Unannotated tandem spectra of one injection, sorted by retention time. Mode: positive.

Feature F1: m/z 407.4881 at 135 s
mz|Abund
360.366|999
361.402|240
362.341|36

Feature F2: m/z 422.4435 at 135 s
mz|Abund
106.929|106
166.953|247
195.204|108
223.124|99
239.163|909
336.343|133
337.170|206
352.390|108
360.284|287
361.249|184
362.254|205
363.292|129
374.398|315
376.296|935
377.393|452
379.169|120
381.461|243
384.969|403
402.454|669
405.440|506
406.678|136
420.467|999

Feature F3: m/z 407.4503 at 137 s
mz|Abund
360.418|999
361.374|216
362.445|27

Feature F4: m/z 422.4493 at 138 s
mz|Abund
107.140|262
167.166|322
195.169|197
223.111|230
289.256|153
332.700|130
335.868|371
341.417|152
360.657|288
362.380|524
363.231|484
364.051|194
374.415|815
377.419|161
379.396|257
395.316|182
402.370|474
403.274|759
404.385|999
405.257|322
406.373|200
420.412|622

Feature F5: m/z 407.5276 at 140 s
mz|Abund
360.340|999
362.436|38

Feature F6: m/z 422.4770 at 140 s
mz|Abund
148.893|148
179.047|109
223.242|250
239.227|577
332.676|188
360.397|156
361.217|190
362.200|135
366.398|191
375.286|311
376.230|873
378.091|264
381.161|132
385.444|112
388.682|126
391.766|129
394.458|148
402.485|554
403.475|910
404.899|999
405.818|472
420.435|666

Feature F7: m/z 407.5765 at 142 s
mz|Abund
361.427|999
362.396|129
363.316|22

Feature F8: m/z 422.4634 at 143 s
mz|Abund
149.116|110
168.153|247
223.230|150
239.281|748
261.000|61
268.202|67
310.240|61
326.358|69
332.274|72
336.391|142
347.711|83
351.405|84
361.305|287
374.349|389
378.456|109
384.875|157
385.859|209
402.419|517
403.307|999
404.399|553
405.293|309
420.463|463

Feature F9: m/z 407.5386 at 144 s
mz|Abund
360.392|999
361.403|239

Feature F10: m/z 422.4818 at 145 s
mz|Abund
149.123|60
167.114|113
225.052|97
239.154|534
240.180|64
281.244|59
285.272|81
325.193|104
332.257|75
342.344|84
361.385|214
362.262|176
363.380|267
364.323|64
377.416|68
379.173|81
392.373|67
402.382|334
403.438|999
404.349|164
405.399|540
406.379|72

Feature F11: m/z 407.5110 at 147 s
mz|Abund
360.443|999

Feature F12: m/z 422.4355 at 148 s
mz|Abund
127.006|92
149.175|97
166.848|263
223.133|180
239.288|865
276.220|111
331.325|123
332.374|157
361.306|165
363.095|200
364.221|165
374.401|420
376.366|884
377.367|137
381.034|96
381.884|184
386.422|92
387.405|167
392.332|99
403.462|999
404.776|624
405.484|312

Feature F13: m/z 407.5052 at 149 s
mz|Abund
360.432|999
362.435|35

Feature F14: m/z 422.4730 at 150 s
mz|Abund
107.066|99
167.109|83
223.212|92
239.180|999
243.213|149
286.829|82
303.174|98
325.396|85
359.419|131
360.234|116
362.305|267
363.450|146
374.412|342
377.440|234
385.741|192
387.334|108
388.234|92
402.349|230
403.319|916
404.319|295
405.436|691
420.473|628

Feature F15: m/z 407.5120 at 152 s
mz|Abund
360.368|999
361.452|261
362.524|27

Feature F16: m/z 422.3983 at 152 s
mz|Abund
149.031|98
179.205|139
223.244|240
239.289|565
240.181|99
276.174|121
283.138|89
305.069|90
309.187|129
360.274|140
362.380|211
363.296|687
377.403|344
378.443|182
381.302|88
385.272|127
402.329|523
403.328|999
404.257|615
405.440|514
406.369|368
420.426|627

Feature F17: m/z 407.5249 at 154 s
mz|Abund
360.419|999
361.404|281
362.346|28

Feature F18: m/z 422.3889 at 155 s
mz|Abund
107.117|360
167.185|395
168.128|324
209.020|190
239.253|819
276.110|138
339.388|197
353.405|150
361.323|190
362.382|255
363.379|407
364.308|143
374.174|506
376.403|715
377.368|331
378.376|136
385.443|131
402.763|999
404.453|339
405.303|324
406.269|311
420.356|961

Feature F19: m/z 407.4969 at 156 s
mz|Abund
361.445|999
362.355|176

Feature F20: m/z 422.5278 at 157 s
mz|Abund
107.115|142
108.133|274
131.163|147
168.119|152
179.219|698
239.199|902
276.199|215
285.145|244
293.281|196
303.310|382
332.404|174
336.326|350
359.252|180
361.364|150
363.313|362
375.256|579
376.342|768
377.167|235
385.432|474
404.802|999
406.170|768
420.482|922

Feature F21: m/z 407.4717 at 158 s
mz|Abund
360.371|999
361.444|244

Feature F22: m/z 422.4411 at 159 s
mz|Abund
107.148|135
108.983|106
167.128|206
223.272|109
239.240|999
276.141|120
295.065|88
298.279|74
332.408|127
336.283|268
361.309|200
362.226|233
363.156|333
375.892|294
376.688|134
379.201|93
386.430|129
403.248|978
404.118|181
405.365|664
406.457|117
420.363|547

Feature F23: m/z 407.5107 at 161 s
mz|Abund
360.433|999
361.481|231
362.527|33

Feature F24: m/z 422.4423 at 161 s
mz|Abund
133.105|170
149.029|219
167.157|209
227.069|216
239.238|999
289.197|162
306.068|102
311.876|101
332.366|457
361.180|377
362.306|239
363.366|428
364.274|114
374.367|277
375.310|169
376.436|787
385.321|376
402.348|576
403.490|701
404.444|294
405.218|852
420.461|719

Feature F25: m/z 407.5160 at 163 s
mz|Abund
360.367|999
361.412|225

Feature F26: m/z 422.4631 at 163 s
mz|Abund
171.111|104
239.236|638
240.283|122
261.192|83
267.020|76
303.373|129
307.329|158
353.247|125
361.059|328
362.091|249
363.293|177
364.389|98
374.434|499
375.332|77
377.448|132
378.255|117
387.414|123
402.830|999
404.917|746
405.846|276
415.065|163
420.406|420

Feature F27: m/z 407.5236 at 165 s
mz|Abund
360.393|999
361.447|249
362.423|25

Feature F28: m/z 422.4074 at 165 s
mz|Abund
107.093|170
125.166|106
149.007|101
167.160|235
168.161|180
171.031|157
195.015|124
239.217|999
240.221|157
331.267|148
336.721|150
361.244|370
363.335|291
374.443|288
375.400|197
377.442|114
378.411|120
387.304|140
394.422|100
402.375|790
405.336|356
406.233|233

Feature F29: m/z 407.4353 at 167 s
mz|Abund
360.417|999
361.425|242

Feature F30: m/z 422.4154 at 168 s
mz|Abund
149.180|352
150.028|109
167.161|280
168.111|134
290.892|127
293.251|170
294.260|211
330.344|164
332.367|114
359.417|104
360.820|128
362.126|126
363.360|103
376.328|999
377.362|226
384.333|175
385.226|134
391.727|153
404.321|167
405.292|963
406.240|389
420.435|669

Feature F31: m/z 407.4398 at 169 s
mz|Abund
360.339|999
361.386|250
362.400|29

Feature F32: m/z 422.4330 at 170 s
mz|Abund
149.150|156
168.128|88
223.189|138
239.229|999
280.126|94
297.949|115
332.369|407
356.686|142
360.288|181
361.358|290
363.024|290
374.371|788
376.448|602
377.284|142
378.464|139
384.752|132
387.430|213
402.824|438
404.380|392
405.424|819
420.440|538
422.428|101

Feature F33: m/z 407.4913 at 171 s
mz|Abund
360.350|999
361.417|234
362.479|40

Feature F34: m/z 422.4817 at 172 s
mz|Abund
107.138|169
127.088|98
149.087|406
150.029|278
177.227|153
179.233|132
223.254|169
239.188|639
303.323|267
310.206|213
336.334|126
361.428|320
362.317|145
363.317|238
364.223|278
374.713|429
387.359|135
393.189|161
404.735|556
406.326|183
420.389|999
422.485|250

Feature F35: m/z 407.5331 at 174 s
mz|Abund
360.357|999
361.419|241

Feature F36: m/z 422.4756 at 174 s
mz|Abund
167.112|299
195.996|74
223.162|115
239.233|585
240.273|155
277.282|72
332.353|113
340.321|93
354.807|151
361.134|306
363.108|287
365.101|70
375.326|136
376.436|404
379.462|155
385.103|72
386.256|160
396.772|71
402.469|444
403.452|999
404.361|295
405.240|306

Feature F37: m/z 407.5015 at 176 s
mz|Abund
361.433|999
362.377|185
389.440|21

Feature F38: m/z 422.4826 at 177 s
mz|Abund
107.096|121
167.097|164
169.138|75
239.215|488
241.251|100
338.225|72
360.128|74
361.293|154
363.197|400
374.428|312
375.411|260
376.385|102
377.676|91
378.943|138
385.126|139
392.691|98
402.446|385
403.446|999
404.400|338
405.439|463
415.030|114
420.418|540

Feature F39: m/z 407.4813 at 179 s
mz|Abund
360.444|999
361.409|224
362.456|31

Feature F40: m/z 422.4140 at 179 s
mz|Abund
107.094|234
167.057|221
223.183|233
239.172|706
240.280|152
294.218|125
337.289|248
361.277|167
362.421|154
363.336|305
364.416|132
368.243|171
375.706|185
376.414|380
377.328|349
380.120|171
384.883|127
402.438|448
403.383|999
404.380|700
405.354|444
420.459|567

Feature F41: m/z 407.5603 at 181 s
mz|Abund
244.221|162
317.234|101
363.446|189
389.305|177
405.834|999

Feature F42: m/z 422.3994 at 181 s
mz|Abund
179.130|168
223.253|123
239.259|418
276.195|55
337.122|72
360.130|128
361.263|186
362.327|135
363.288|78
374.442|231
376.370|350
377.410|98
378.652|136
381.097|63
382.339|102
384.407|58
394.405|146
402.441|700
403.342|999
404.330|333
405.236|668
412.017|86

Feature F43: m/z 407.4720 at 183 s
mz|Abund
360.408|999
361.446|238

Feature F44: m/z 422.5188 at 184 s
mz|Abund
107.120|143
149.070|126
149.998|236
179.176|178
210.225|88
284.139|135
285.332|108
332.314|194
338.396|160
355.755|145
360.220|169
361.191|260
374.434|259
375.194|92
376.282|777
377.167|218
378.168|83
385.465|76
403.397|999
404.238|580
405.323|686
406.488|388

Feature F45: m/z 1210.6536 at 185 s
mz|Abund
267.147|309
269.038|350
281.232|529
295.154|931
341.183|720
355.257|817
356.247|633
369.330|999
370.216|382
371.296|736
429.231|637
445.112|352
446.397|343
518.174|325
527.822|479
563.320|626
564.329|305
600.914|299
638.091|465
749.320|359
749.952|450
801.915|330

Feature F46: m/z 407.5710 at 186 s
mz|Abund
361.445|999
362.440|187

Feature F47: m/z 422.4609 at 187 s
mz|Abund
150.052|83
158.194|80
179.162|116
193.163|82
239.294|444
306.383|111
319.726|72
353.211|79
360.248|90
361.231|236
362.225|385
363.214|379
376.454|273
384.682|122
385.382|160
386.260|81
388.456|307
402.365|226
403.373|999
405.351|332
406.394|255
420.499|358

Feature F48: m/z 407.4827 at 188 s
mz|Abund
360.375|999
361.415|260
362.437|33

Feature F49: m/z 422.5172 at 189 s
mz|Abund
107.107|248
133.111|194
167.205|207
168.136|190
223.233|252
239.193|971
276.273|170
286.017|202
294.130|215
360.680|205
361.972|335
363.316|237
375.260|264
376.410|889
377.388|478
378.233|207
379.225|277
385.193|202
387.168|179
403.356|999
405.484|698
420.259|678

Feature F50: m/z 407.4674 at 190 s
mz|Abund
360.368|999
361.378|241
362.441|28

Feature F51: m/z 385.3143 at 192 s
mz|Abund
85.103|34
89.057|490
95.130|29
99.132|23
105.111|35
107.034|999
139.163|89
169.036|32
183.157|21
197.136|31

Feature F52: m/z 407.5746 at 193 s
mz|Abund
360.416|999
361.380|275
362.448|34

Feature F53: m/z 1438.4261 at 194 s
mz|Abund
281.168|150
295.228|473
325.100|56
341.154|93
355.212|111
358.370|53
369.073|999
370.187|237
371.161|85
372.439|55
429.202|86
430.271|58
443.057|53
445.063|87
720.947|99
1402.487|65
1406.114|99
1417.564|57
1418.474|83
1419.623|89
1435.432|66
1436.397|112

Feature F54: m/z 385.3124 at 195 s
mz|Abund
89.075|440
99.061|30
105.089|37
107.029|999
113.094|29
127.069|46
153.164|69

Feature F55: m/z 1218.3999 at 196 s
mz|Abund
249.057|56
265.108|53
267.144|45
281.122|476
282.098|112
283.128|51
295.150|705
296.178|182
297.110|67
298.272|28
298.955|90
300.010|36
312.941|23
369.154|999
370.196|245
371.307|104
442.990|76
444.099|26
516.716|23
918.042|27
1199.397|31
1215.927|45

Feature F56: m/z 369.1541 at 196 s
mz|Abund
149.120|156
281.098|999
282.140|188
298.924|448
299.977|136

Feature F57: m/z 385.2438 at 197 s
mz|Abund
89.049|475
97.070|106
107.092|999
111.092|108
113.102|34
125.159|88
127.106|36
153.139|63
155.191|29
167.077|36
209.135|21

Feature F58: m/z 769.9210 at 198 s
mz|Abund
384.777|105
385.377|999
471.505|24
495.606|22
750.998|137
751.636|525
752.594|136
753.608|60

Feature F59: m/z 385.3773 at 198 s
mz|Abund
89.063|559
97.103|77
105.113|39
107.082|999
111.093|118
119.144|21
140.981|21
153.195|68
197.029|21
338.404|205

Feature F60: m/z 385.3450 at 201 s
mz|Abund
83.115|33
89.089|470
99.116|28
105.005|29
107.028|999
113.139|38
125.114|66
127.127|41
141.166|33
153.174|61
197.058|29
223.026|22
338.399|78

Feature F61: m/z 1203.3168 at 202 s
mz|Abund
267.050|79
269.172|30
281.074|361
282.163|70
295.219|32
298.916|95
325.154|98
341.143|247
342.090|51
355.229|713
356.263|161
357.161|54
358.862|74
369.344|29
415.028|34
429.100|999
430.168|313
431.182|108
503.033|390
504.091|140
505.087|58
577.049|35

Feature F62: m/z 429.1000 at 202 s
mz|Abund
341.066|999
342.132|194
343.155|53
358.809|430
359.865|107

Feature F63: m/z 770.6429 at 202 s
mz|Abund
385.303|999
495.577|137
496.585|56
509.674|47
510.690|23
523.605|112
524.650|41
551.637|49
552.702|22
750.909|64
751.626|311
752.603|156
753.599|52

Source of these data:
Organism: Natrarchaeobius chitinivorans
Acquired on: LTQ XL
Preparation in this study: Freeze-dried biomass extracted by modified Bligh-Dyer, redissolved in hexane:isopropanol:water, analysed by normal-phase HPLC-ion trap MS (LTQ XL).
Material: archaeal biomass lipid extract
Setting: hypersaline lake isolate
Data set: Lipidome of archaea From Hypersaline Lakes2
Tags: amylolytic natronoarchaea, sulfur-respiring haloarchaea, hypersaline lakes, lipids, archaea
